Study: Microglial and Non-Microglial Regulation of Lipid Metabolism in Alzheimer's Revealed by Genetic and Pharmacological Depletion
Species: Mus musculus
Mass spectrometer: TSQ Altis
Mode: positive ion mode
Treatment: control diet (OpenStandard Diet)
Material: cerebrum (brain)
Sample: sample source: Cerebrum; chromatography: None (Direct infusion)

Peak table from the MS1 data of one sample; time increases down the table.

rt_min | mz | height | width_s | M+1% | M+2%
0.05 | 724.3 | 1.7e6 | 3 | 59 | -
0.05 | 723.3 | 1.3e6 | 3 | - | -
0.09 | 734.7 | 1.1e5 | 10 | - | -
0.09 | 775.9 | 1.1e5 | 4 | - | -
0.10 | 665.8 | 9.0e4 | 7 | - | -
0.11 | 819.3 | 1.8e5 | 10 | - | -
0.16 | 802.8 | 1.1e5 | 4 | - | -
0.17 | 849.4 | 1.4e6 | 3 | - | -
0.17 | 848.4 | 8.7e5 | 3 | - | -
0.17 | 686.8 | 7.5e4 | 7 | - | -
0.19 | 679.1 | 1.5e5 | 7 | - | -
0.19 | 752.1 | 1.3e5 | 11 | - | -
0.19 | 799.7 | 1.2e5 | 7 | - | -
0.20 | 774.4 | 9.3e5 | 4 | 35 | -
0.20 | 773.3 | 4.6e5 | 3 | - | -
0.20 | 772.5 | 4.4e5 | 4 | - | -
0.27 | 529.3 | 3.4e6 | 3 | - | -
0.27 | 528.3 | 6.2e5 | 3 | - | -
